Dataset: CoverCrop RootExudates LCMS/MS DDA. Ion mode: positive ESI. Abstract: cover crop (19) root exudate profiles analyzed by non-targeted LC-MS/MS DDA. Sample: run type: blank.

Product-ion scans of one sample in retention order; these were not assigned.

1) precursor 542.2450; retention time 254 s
VERY STRONG (above 60% of base peak): 340.165, 352.084, 111.089, 396.170, 414.158, 414.173, 322.122, 380.206, 450.093, 254.150, 240.086, 479.154
STRONG (25-60%): 229.157, 398.136, 265.100, 461.251, 351.239, 479.077, 396.710, 480.159, 237.113, 249.162

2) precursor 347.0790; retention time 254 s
VERY STRONG (above 60% of base peak): 139.084
MEDIUM (5-25%): 217.041, 196.103, 267.131, 156.105, 284.073, 81.073, 196.089, 332.085, 289.063, 329.097, 175.132, 239.155, 190.126, 220.011, 169.105, 265.155, 296.103, 329.187, 256.003, 261.818, 270.182

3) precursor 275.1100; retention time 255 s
VERY STRONG (above 60% of base peak): 229.134
MEDIUM (5-25%): 148.076, 214.115, 260.116, 230.142, 215.112, 160.064, 135.085, 245.086, 176.068, 202.128, 214.106, 160.079
WEAK (below 5%): 199.086, 187.111, 170.098, 214.054, 202.118

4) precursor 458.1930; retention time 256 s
VERY STRONG (above 60% of base peak): 381.135
MEDIUM (5-25%): 399.149, 382.132, 369.144

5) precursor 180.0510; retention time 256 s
VERY STRONG (above 60% of base peak): 152.061, 152.069
STRONG (25-60%): 151.061, 153.069, 139.056, 128.052, 138.022, 82.065, 108.064, 98.962, 121.110
MEDIUM (5-25%): 139.040, 78.050, 57.942, 121.018, 138.037, 98.957, 107.089, 119.012, 166.040, 130.006, 105.073

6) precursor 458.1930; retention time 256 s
VERY STRONG (above 60% of base peak): 381.135
STRONG (25-60%): 382.139
MEDIUM (5-25%): 399.143, 277.136, 131.057, 369.134, 400.146, 458.199, 315.096, 216.154
WEAK (below 5%): 326.100, 213.076, 271.125, 366.123, 369.117

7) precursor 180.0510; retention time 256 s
VERY STRONG (above 60% of base peak): 98.964, 178.071, 152.069, 56.968, 152.062, 153.062
STRONG (25-60%): 62.011, 97.969, 83.049, 108.085, 121.107, 81.066, 151.068, 154.088, 162.126
MEDIUM (5-25%): 151.060, 77.014, 57.934, 77.041, 109.059, 81.004, 95.082

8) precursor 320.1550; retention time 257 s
VERY STRONG (above 60% of base peak): 228.176
STRONG (25-60%): 274.180
MEDIUM (5-25%): 229.175, 274.193, 275.194
WEAK (below 5%): 275.180

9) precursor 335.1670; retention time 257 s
VERY STRONG (above 60% of base peak): 141.052, 154.133, 153.072, 190.002
STRONG (25-60%): 231.073, 199.102, 236.998, 91.062, 192.145, 123.123, 131.059, 163.120, 275.119, 247.120, 136.117, 185.099, 244.184, 290.215, 175.008, 275.176
MEDIUM (5-25%): 147.110, 145.064

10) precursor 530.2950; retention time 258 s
VERY STRONG (above 60% of base peak): 286.140, 201.125
STRONG (25-60%): 143.121, 371.231
MEDIUM (5-25%): 171.116, 284.158, 229.120, 256.168, 86.095, 171.108, 475.198, 522.221, 287.138, 399.222, 342.201
WEAK (below 5%): 227.188, 144.118, 459.218, 435.514, 239.174, 384.352, 427.203

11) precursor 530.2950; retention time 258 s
VERY STRONG (above 60% of base peak): 286.142, 201.126
STRONG (25-60%): 171.117
MEDIUM (5-25%): 287.144, 143.117, 229.130, 371.231, 245.190, 229.120, 287.158, 233.075
WEAK (below 5%): 466.312, 354.213

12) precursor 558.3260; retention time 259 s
VERY STRONG (above 60% of base peak): 169.134
STRONG (25-60%): 499.134, 381.262, 177.110, 177.123, 379.031, 264.165, 340.170, 185.081, 533.636, 259.114, 396.891, 442.200
MEDIUM (5-25%): 123.056, 152.118, 523.245, 190.109, 284.108, 245.078, 266.162, 377.231, 392.192

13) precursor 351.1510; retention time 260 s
VERY STRONG (above 60% of base peak): 311.198, 291.158, 311.187, 333.167, 146.065, 193.065, 293.166, 333.178
STRONG (25-60%): 311.174, 112.114, 333.226, 205.988, 275.131, 294.155, 334.152, 194.166, 253.135, 252.134, 149.027, 198.137
MEDIUM (5-25%): 147.122, 263.036

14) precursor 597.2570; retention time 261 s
VERY STRONG (above 60% of base peak): 341.240, 274.114, 534.306
STRONG (25-60%): 535.405, 323.242, 581.394, 275.105, 563.389, 216.077, 310.042, 554.372, 454.343, 498.193, 244.197, 581.201, 453.353, 255.098, 580.244, 123.064, 214.117, 264.985, 293.065

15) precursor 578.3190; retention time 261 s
VERY STRONG (above 60% of base peak): 103.042, 133.089
STRONG (25-60%): 89.059, 133.082
MEDIUM (5-25%): 89.065, 163.097, 191.091, 499.164, 131.070, 131.076, 371.986, 403.650, 309.192, 295.180, 404.738, 177.110, 213.128, 90.070, 434.236, 464.064, 578.319, 533.194

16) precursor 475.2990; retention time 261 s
VERY STRONG (above 60% of base peak): 475.298
STRONG (25-60%): 417.143
MEDIUM (5-25%): 315.008, 429.138, 154.089, 110.065, 401.201, 279.118, 280.079, 398.251, 269.089, 304.198, 231.043, 288.950, 314.184, 348.681, 238.127, 447.230, 309.000, 326.285, 349.104, 358.079

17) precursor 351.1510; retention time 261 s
VERY STRONG (above 60% of base peak): 311.182
STRONG (25-60%): 311.205
MEDIUM (5-25%): 293.147, 225.166, 333.170, 183.119, 293.132, 253.197, 237.121, 207.068, 249.113, 351.151, 275.167, 292.190, 189.044, 333.152, 305.219, 253.138, 137.016, 125.020, 149.030, 223.981

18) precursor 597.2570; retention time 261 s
VERY STRONG (above 60% of base peak): 580.415, 372.004, 454.340
STRONG (25-60%): 467.317, 311.185, 551.343, 454.323, 426.336, 354.137, 417.024, 154.125, 333.834, 516.302, 341.241, 581.331, 295.148, 184.081, 467.234
MEDIUM (5-25%): 373.161, 413.169, 429.364, 336.750

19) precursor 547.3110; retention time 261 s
VERY STRONG (above 60% of base peak): 133.086, 89.061
MEDIUM (5-25%): 87.046, 467.062, 402.166, 177.113, 202.127, 453.138, 547.311
WEAK (below 5%): 389.206, 73.068, 248.948, 385.007, 90.063

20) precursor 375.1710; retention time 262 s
VERY STRONG (above 60% of base peak): 261.131
MEDIUM (5-25%): 261.143, 262.134, 293.187, 238.156, 204.985, 348.103, 191.084, 345.186, 266.136, 224.129, 265.128, 275.069, 275.182, 233.169, 206.123, 224.136, 348.183, 216.100, 294.118, 312.158, 182.050

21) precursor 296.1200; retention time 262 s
VERY STRONG (above 60% of base peak): 137.100, 252.061, 237.000
STRONG (25-60%): 193.007, 208.116, 255.092, 162.994, 205.080, 133.025, 193.171, 235.147, 236.990, 121.067, 153.061, 158.109, 169.055, 179.161, 235.085, 89.018, 97.995, 140.915, 183.105

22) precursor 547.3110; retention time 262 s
VERY STRONG (above 60% of base peak): 133.086
STRONG (25-60%): 89.060
MEDIUM (5-25%): 87.044, 177.108, 211.120, 193.105, 221.143, 114.061, 268.089, 453.268, 165.082, 431.206, 547.308, 177.117
WEAK (below 5%): 366.181, 134.095, 291.085, 404.108, 524.238

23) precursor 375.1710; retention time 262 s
VERY STRONG (above 60% of base peak): 261.135
MEDIUM (5-25%): 262.135, 315.193, 218.067, 257.983, 234.109, 201.146, 224.132, 247.123, 294.978, 315.210, 345.193, 227.180, 234.129, 193.125, 234.085, 161.107, 265.125
WEAK (below 5%): 184.139, 209.173, 252.130, 359.082

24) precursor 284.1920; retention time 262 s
VERY STRONG (above 60% of base peak): 184.134, 166.123
MEDIUM (5-25%): 138.129, 148.113, 121.102, 167.126, 167.108, 185.138
WEAK (below 5%): 93.071, 131.087, 81.070

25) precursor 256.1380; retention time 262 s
VERY STRONG (above 60% of base peak): 199.135
STRONG (25-60%): 198.129
MEDIUM (5-25%): 184.119, 200.140, 184.110

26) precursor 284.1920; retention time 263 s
VERY STRONG (above 60% of base peak): 184.133, 166.123
MEDIUM (5-25%): 138.128, 121.103, 148.112, 93.070, 167.126, 185.137, 167.107
WEAK (below 5%): 81.071

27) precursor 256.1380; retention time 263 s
VERY STRONG (above 60% of base peak): 199.136
STRONG (25-60%): 198.128
MEDIUM (5-25%): 184.113, 200.139

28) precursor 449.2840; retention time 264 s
VERY STRONG (above 60% of base peak): 391.199
STRONG (25-60%): 405.179, 377.209, 130.072
MEDIUM (5-25%): 229.085, 191.123, 270.130, 369.318, 375.040, 408.214

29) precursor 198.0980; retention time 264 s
VERY STRONG (above 60% of base peak): 182.097
STRONG (25-60%): 157.096, 158.098, 183.109, 168.082
MEDIUM (5-25%): 158.090, 159.099, 182.085, 170.096, 116.983, 143.069, 118.932, 171.099, 143.088, 88.985, 137.971, 112.060, 145.108, 183.100, 115.059, 115.939, 128.069

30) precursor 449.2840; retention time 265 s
VERY STRONG (above 60% of base peak): 391.195, 363.119, 367.124, 215.092, 377.200, 121.044, 345.110, 108.061, 280.206, 432.130
STRONG (25-60%): 376.673

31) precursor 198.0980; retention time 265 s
VERY STRONG (above 60% of base peak): 72.989, 116.977, 157.096, 182.111, 196.113, 181.088
STRONG (25-60%): 88.987, 96.090, 158.097, 182.101, 156.086, 183.117, 113.025, 184.117, 116.052, 170.102, 121.100
MEDIUM (5-25%): 129.071, 170.094, 120.046, 161.030, 157.085

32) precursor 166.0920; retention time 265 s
VERY STRONG (above 60% of base peak): 84.962
STRONG (25-60%): 84.958
MEDIUM (5-25%): 91.053, 133.012, 105.079, 140.048, 93.071, 69.073, 79.059, 147.095, 87.028, 93.042, 111.047, 124.088, 119.091, 81.063, 98.019, 152.087
WEAK (below 5%): 105.035, 79.053, 133.004

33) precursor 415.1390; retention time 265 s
VERY STRONG (above 60% of base peak): 227.061
STRONG (25-60%): 209.053
MEDIUM (5-25%): 209.043, 220.037

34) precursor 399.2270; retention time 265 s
VERY STRONG (above 60% of base peak): 211.084, 193.076
STRONG (25-60%): 232.075, 381.171, 381.195, 89.060
MEDIUM (5-25%): 133.088, 212.082, 382.182, 232.065, 141.104, 368.128, 233.082, 99.085, 114.093, 254.029, 185.037, 194.073, 152.067, 217.088, 299.136, 320.183

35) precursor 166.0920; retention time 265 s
VERY STRONG (above 60% of base peak): 84.964
STRONG (25-60%): 84.957, 79.061
MEDIUM (5-25%): 133.017, 121.106, 91.052, 124.080, 120.082, 124.051, 67.056, 105.072, 96.074, 68.045, 104.049, 141.069
WEAK (below 5%): 107.076, 139.053, 119.949, 94.064, 58.069, 82.071, 109.054

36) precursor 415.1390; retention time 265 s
VERY STRONG (above 60% of base peak): 227.059
MEDIUM (5-25%): 209.051
WEAK (below 5%): 323.091, 220.037, 201.048

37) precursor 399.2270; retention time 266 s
VERY STRONG (above 60% of base peak): 211.084
STRONG (25-60%): 381.181, 193.076
MEDIUM (5-25%): 193.069, 232.073, 382.201, 229.099, 382.180, 99.082, 67.060, 279.173, 383.166, 212.086, 339.181, 319.173, 194.073, 149.079, 178.165, 243.988, 209.063
WEAK (below 5%): 89.060, 213.093

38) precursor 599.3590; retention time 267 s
VERY STRONG (above 60% of base peak): 311.183
STRONG (25-60%): 311.197
MEDIUM (5-25%): 312.186

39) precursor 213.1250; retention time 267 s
VERY STRONG (above 60% of base peak): 86.062
STRONG (25-60%): 114.057
MEDIUM (5-25%): 83.086, 198.141, 121.036, 86.097, 140.153, 168.147, 90.910, 122.995, 144.082, 107.087, 96.050, 140.147, 155.027, 55.060, 68.053, 155.011, 129.065, 130.042, 131.930, 185.010

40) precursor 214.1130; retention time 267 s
VERY STRONG (above 60% of base peak): 86.060, 114.056
MEDIUM (5-25%): 97.029, 97.036, 168.145, 149.027, 129.068, 214.116
WEAK (below 5%): 131.938, 133.077, 113.945, 98.029, 133.108, 55.057, 199.132, 93.035, 133.068, 157.067

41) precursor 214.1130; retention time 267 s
VERY STRONG (above 60% of base peak): 86.062
MEDIUM (5-25%): 114.059, 114.052, 97.029, 83.086, 168.152, 186.107, 114.065, 55.057, 96.043, 96.051, 98.036, 168.137
WEAK (below 5%): 113.066, 55.054, 83.981, 116.983, 133.088, 173.057, 154.124

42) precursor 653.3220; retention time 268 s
VERY STRONG (above 60% of base peak): 653.322
STRONG (25-60%): 313.100, 345.653
MEDIUM (5-25%): 165.072, 644.698, 636.283, 580.241, 366.133, 457.198, 617.246, 250.001, 641.187, 428.045, 457.236, 591.179, 398.179, 566.788, 567.164, 309.309, 363.166, 497.138, 246.111

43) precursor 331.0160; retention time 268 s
VERY STRONG (above 60% of base peak): 316.025, 285.040, 229.051
MEDIUM (5-25%): 288.025, 230.058, 229.062, 317.037, 243.071, 157.072, 234.194, 250.168, 288.034, 143.056, 202.979, 249.869, 128.072, 183.056, 296.163
WEAK (below 5%): 149.127, 185.132, 273.127, 314.193

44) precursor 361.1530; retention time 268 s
VERY STRONG (above 60% of base peak): 239.010
STRONG (25-60%): 231.104, 107.057, 174.088, 233.058, 256.114, 140.111, 234.148, 271.154, 303.176, 317.272, 321.124, 285.182, 111.079, 141.113, 261.104, 281.223, 343.174, 184.025, 241.051, 203.039, 203.094

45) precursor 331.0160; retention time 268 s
VERY STRONG (above 60% of base peak): 229.052, 316.021
STRONG (25-60%): 285.038, 285.050
MEDIUM (5-25%): 288.024, 217.051, 271.029, 174.159, 288.038, 144.066, 230.060, 266.065, 109.001, 249.130, 286.042, 125.027, 186.065, 197.086, 164.877, 167.033, 239.059
WEAK (below 5%): 186.098

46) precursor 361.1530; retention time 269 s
VERY STRONG (above 60% of base peak): 112.113, 155.055, 343.156, 192.070, 256.133
STRONG (25-60%): 253.110, 160.046, 262.156, 361.157, 93.073, 279.101, 127.129, 235.166, 193.110, 236.119, 301.125, 105.072, 164.109, 227.125, 302.129, 231.113, 258.134

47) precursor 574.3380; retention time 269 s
VERY STRONG (above 60% of base peak): 340.247
STRONG (25-60%): 172.127, 328.216, 556.168, 174.107, 379.170, 484.150, 411.982, 491.150
MEDIUM (5-25%): 479.155, 184.124, 422.157, 432.119, 451.976, 469.986, 239.068, 186.084, 504.328, 151.070, 455.220, 474.254, 532.390

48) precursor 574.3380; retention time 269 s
VERY STRONG (above 60% of base peak): 509.972, 286.103, 199.037, 450.214, 460.839
STRONG (25-60%): 407.161, 528.226, 531.158, 417.767, 174.017, 236.979, 311.187, 410.015, 471.099, 502.161, 251.122, 281.095, 375.262, 387.142, 444.228, 497.203, 512.279

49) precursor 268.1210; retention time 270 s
VERY STRONG (above 60% of base peak): 253.156, 127.122, 86.094, 149.100, 181.096, 193.054, 145.091
STRONG (25-60%): 112.111, 81.077, 213.134, 167.069, 187.135, 197.114, 157.088, 86.101, 136.081, 152.106, 212.110, 125.048, 253.092, 163.054, 181.051

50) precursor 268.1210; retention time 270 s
VERY STRONG (above 60% of base peak): 250.160, 154.163
STRONG (25-60%): 209.126, 182.151, 77.042, 214.073, 137.084, 151.047, 199.184, 112.113, 190.125, 133.107, 182.161, 86.023, 101.059, 139.945, 125.097, 196.095, 114.091, 134.066, 145.062, 173.120

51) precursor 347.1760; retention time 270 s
VERY STRONG (above 60% of base peak): 137.059, 248.137, 161.027, 235.163
STRONG (25-60%): 205.137, 239.183, 209.134, 312.204, 212.056, 213.010, 176.102, 210.012, 135.081, 245.109, 257.064, 302.087, 197.009, 247.941, 106.010, 167.054, 190.041, 241.195

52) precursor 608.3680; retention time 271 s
VERY STRONG (above 60% of base peak): 133.087
STRONG (25-60%): 89.060, 177.114
MEDIUM (5-25%): 591.362, 265.162, 592.365, 221.138
WEAK (below 5%): 177.126, 87.050, 134.089

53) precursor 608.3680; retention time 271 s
VERY STRONG (above 60% of base peak): 133.087
STRONG (25-60%): 177.112, 89.061
MEDIUM (5-25%): 591.358, 608.372
WEAK (below 5%): 175.098, 221.135

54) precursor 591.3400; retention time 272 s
VERY STRONG (above 60% of base peak): 133.087
STRONG (25-60%): 89.062
MEDIUM (5-25%): 177.112, 89.053
WEAK (below 5%): 134.093, 87.044, 306.129

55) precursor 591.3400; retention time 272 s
VERY STRONG (above 60% of base peak): 133.085, 89.060
STRONG (25-60%): 133.094, 177.113
MEDIUM (5-25%): 131.067, 87.046, 324.154, 175.097, 115.086, 428.210
WEAK (below 5%): 201.096, 223.123, 86.101, 409.130

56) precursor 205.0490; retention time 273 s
VERY STRONG (above 60% of base peak): 163.032
MEDIUM (5-25%): 136.022, 203.065, 151.033

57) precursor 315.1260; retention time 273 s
VERY STRONG (above 60% of base peak): 114.092
MEDIUM (5-25%): 112.115, 253.078, 160.072, 93.072, 233.066, 161.068, 160.081, 91.052, 249.156, 149.100, 277.092, 123.122, 97.074, 115.092, 129.044, 135.119, 166.119, 189.040, 125.062
WEAK (below 5%): 112.111, 121.098

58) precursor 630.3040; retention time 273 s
VERY STRONG (above 60% of base peak): 387.178, 484.109
STRONG (25-60%): 488.798, 373.125, 606.743, 195.042, 266.867, 586.357, 226.149, 602.346, 359.110, 595.780, 268.166, 450.321, 304.113, 439.199, 209.047, 277.055, 140.065, 372.994, 612.263, 469.138

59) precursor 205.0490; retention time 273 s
VERY STRONG (above 60% of base peak): 163.033
MEDIUM (5-25%): 136.022, 203.064, 151.034
WEAK (below 5%): 164.036

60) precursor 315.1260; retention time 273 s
VERY STRONG (above 60% of base peak): 114.092
STRONG (25-60%): 114.099
MEDIUM (5-25%): 115.098, 121.102, 229.097, 200.073, 256.160, 124.077, 133.108, 160.075, 298.230, 69.070, 133.065, 83.051, 293.141, 190.141, 188.067, 174.068, 117.072
WEAK (below 5%): 182.934, 141.025, 241.100

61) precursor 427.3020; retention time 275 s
VERY STRONG (above 60% of base peak): 210.146
STRONG (25-60%): 266.211, 232.076, 208.100
MEDIUM (5-25%): 140.071, 166.130, 265.232, 409.281, 283.247, 244.214, 100.117, 384.231, 410.301, 225.030, 166.119, 302.144, 112.075, 427.297, 393.268, 211.163, 285.161, 343.849

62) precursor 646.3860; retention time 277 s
VERY STRONG (above 60% of base peak): 133.093, 469.299, 570.940, 79.060, 304.867
STRONG (25-60%): 279.190, 519.725, 534.523, 297.032, 600.212, 184.074, 628.349, 450.806, 492.168, 537.956, 563.585, 591.591, 144.101, 243.130, 422.177, 509.246, 565.209

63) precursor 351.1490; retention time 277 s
VERY STRONG (above 60% of base peak): 333.168
STRONG (25-60%): 311.191, 277.110
MEDIUM (5-25%): 293.142, 289.142, 334.167, 249.131, 120.080, 311.178, 269.964, 171.116, 177.100, 307.150, 163.092, 315.158, 112.113, 86.099, 168.140, 249.150, 271.028, 190.064, 203.073
